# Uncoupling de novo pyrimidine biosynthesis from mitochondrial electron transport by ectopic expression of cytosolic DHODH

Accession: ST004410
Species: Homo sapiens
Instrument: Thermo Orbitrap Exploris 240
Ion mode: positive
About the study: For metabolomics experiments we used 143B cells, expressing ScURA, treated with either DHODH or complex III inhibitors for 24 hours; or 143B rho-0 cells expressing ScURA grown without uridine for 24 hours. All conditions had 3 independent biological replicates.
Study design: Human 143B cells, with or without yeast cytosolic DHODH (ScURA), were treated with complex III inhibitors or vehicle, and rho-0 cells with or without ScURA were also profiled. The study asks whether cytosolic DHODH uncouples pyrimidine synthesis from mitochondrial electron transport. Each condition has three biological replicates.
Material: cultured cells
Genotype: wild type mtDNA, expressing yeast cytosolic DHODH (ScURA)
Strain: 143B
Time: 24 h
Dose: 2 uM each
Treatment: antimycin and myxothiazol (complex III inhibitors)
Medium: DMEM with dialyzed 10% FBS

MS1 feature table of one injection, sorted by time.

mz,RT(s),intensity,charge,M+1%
567.063,550,1.7e5,-,-
192.032,550,1.5e5,-,-
426.992,550,1.0e5,-,-
611.026,550,8.7e4,-,-
365.106,550,7.5e4,-,-
131.118,551,5.6e5,-,-
665.040,551,1.8e5,-,-
114.091,551,1.4e5,-,-
502.987,551,1.3e5,-,-
64.899,551,7.6e4,-,-
212.088,552,1.4e5,-,-
166.107,552,9.7e4,-,-
88.039,552,8.3e4,-,-
703.957,552,7.5e4,-,-
617.823,553,9.5e5,-,-
422.036,553,7.4e5,1,10
250.038,553,2.6e5,-,-
207.998,553,1.5e5,-,-
726.928,553,1.0e5,1,67
593.059,553,6.9e4,-,-
647.937,553,6.8e4,-,-
706.942,553,6.7e4,-,-
706.226,554,7.9e5,-,-
186.016,554,6.1e5,-,-
605.980,554,3.4e5,-,-
777.033,554,2.9e5,-,-
291.130,554,2.5e5,-,-
712.294,554,1.4e5,-,-
306.181,554,1.4e5,-,-
310.087,554,1.1e5,-,-
148.080,554,8.4e4,-,-
337.172,554,8.1e4,-,-
258.110,554,7.3e4,-,-
705.797,555,3.0e5,-,-
706.656,555,2.3e5,-,-
827.755,555,1.8e5,-,-
777.495,555,1.6e5,-,-
824.097,555,1.3e5,-,-
659.979,555,1.1e5,-,-
331.002,555,7.0e4,-,-
